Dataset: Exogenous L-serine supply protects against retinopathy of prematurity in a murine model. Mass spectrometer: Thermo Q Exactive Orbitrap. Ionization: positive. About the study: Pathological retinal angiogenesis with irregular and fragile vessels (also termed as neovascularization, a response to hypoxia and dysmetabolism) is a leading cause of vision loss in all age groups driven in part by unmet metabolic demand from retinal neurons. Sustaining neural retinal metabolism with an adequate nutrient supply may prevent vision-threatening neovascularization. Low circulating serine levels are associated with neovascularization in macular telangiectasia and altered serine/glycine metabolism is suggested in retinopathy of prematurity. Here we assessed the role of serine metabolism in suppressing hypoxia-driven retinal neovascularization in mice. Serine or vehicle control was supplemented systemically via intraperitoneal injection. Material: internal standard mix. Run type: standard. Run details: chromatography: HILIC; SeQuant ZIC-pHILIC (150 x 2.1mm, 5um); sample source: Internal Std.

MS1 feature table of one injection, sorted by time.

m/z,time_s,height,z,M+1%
103.9554,127,1.6e5,-,-
105.9535,130,6.6e4,-,-
74.0605,140,1.8e5,-,-
256.2624,143,3.6e5,-,-
105.9535,143,6.1e4,-,-
105.9535,159,6.1e4,-,-
121.9661,166,1.1e5,-,-
103.9553,167,1.8e5,-,-
144.9817,170,5.0e6,1,4
427.0413,170,2.5e5,1,28
389.0077,170,2.3e5,-,-
88.0219,170,9.8e4,-,-
371.1000,170,6.1e4,-,-
384.9764,171,1.2e6,-,-
452.3204,171,6.5e5,1,21
387.0099,171,5.0e5,-,-
307.1892,171,1.8e5,1,13
386.9725,171,1.8e5,1,31
365.1197,171,6.6e4,-,-
382.9785,172,2.4e6,-,-
383.9870,172,6.8e5,1,9
297.0814,172,1.3e5,-,-
308.0425,172,1.1e5,-,-
222.0973,172,7.8e4,-,-
263.9800,174,3.9e6,1,6
98.9844,174,2.4e5,-,-
128.0261,174,2.0e5,-,-
421.3157,174,1.9e5,1,27
327.0065,174,1.1e5,1,23
294.2054,174,9.5e4,-,-
174.1272,174,7.8e4,-,-
325.0884,174,7.3e4,-,-
248.0579,174,6.1e4,-,-
149.0228,175,2.4e7,1,8
342.9474,175,9.0e6,1,4
393.2843,175,8.9e6,1,19
177.0539,175,7.5e6,1,9
376.2578,175,7.2e6,1,20
223.9489,175,5.4e6,1,5
160.0243,175,4.6e6,1,5
223.0956,175,2.5e6,1,11
321.0570,175,1.5e6,1,12
343.9552,175,1.2e6,-,-
178.0348,175,9.7e5,1,9
190.0491,175,8.1e5,1,6
346.9413,175,6.5e5,1,6
303.9240,175,6.2e5,-,-
121.0283,175,5.7e5,-,-
235.9681,175,5.6e5,1,7
84.0812,175,5.4e5,-,-
345.9532,175,4.8e5,1,12
223.0628,175,3.2e5,1,7
329.0040,175,2.7e5,-,-
305.9224,175,2.6e5,-,-
182.9221,175,2.5e5,-,-
352.3044,175,2.4e5,1,23
128.0785,175,2.1e5,-,-
300.0122,175,2.1e5,-,-
327.0103,175,2.1e5,1,12
338.9610,175,2.0e5,-,-
527.8690,175,1.9e5,-,-
525.8709,175,1.9e5,-,-
335.2778,175,1.8e5,1,19
227.9428,175,1.7e5,-,-
88.0065,175,1.6e5,-,-
567.8998,175,1.5e5,-,-
308.2782,175,1.5e5,-,-
267.9740,175,1.4e5,-,-
565.9024,175,1.3e5,-,-
291.2517,175,1.3e5,-,-
487.8375,175,1.3e5,-,-
272.1998,175,1.3e5,-,-
396.3306,175,1.3e5,-,-
622.9673,175,1.2e5,-,-
302.0076,175,1.2e5,-,-
184.9202,175,1.1e5,-,-
80.0499,175,1.1e5,-,-
232.1687,175,1.0e5,-,-
485.8399,175,1.0e5,-,-
271.2256,175,9.8e4,-,-
282.0250,175,9.6e4,-,-
195.0644,175,9.3e4,-,-
529.8658,175,7.2e4,-,-
235.1319,175,7.1e4,-,-
624.9635,175,6.9e4,-,-
331.0010,175,6.8e4,-,-
134.0597,175,6.7e4,-,-
409.1735,175,6.5e4,-,-
257.2657,175,6.0e4,-,-
128.0525,177,2.5e7,1,6
281.0257,177,5.1e6,1,8
387.1916,177,1.3e6,1,18
286.9788,177,1.2e6,1,11
300.9911,177,2.8e5,1,13
259.9810,177,2.5e5,-,-
88.0365,177,1.9e5,-,-
582.9355,177,1.8e5,-,-
204.0868,177,1.8e5,-,-
129.0520,177,1.5e5,-,-
279.0610,177,1.4e5,-,-
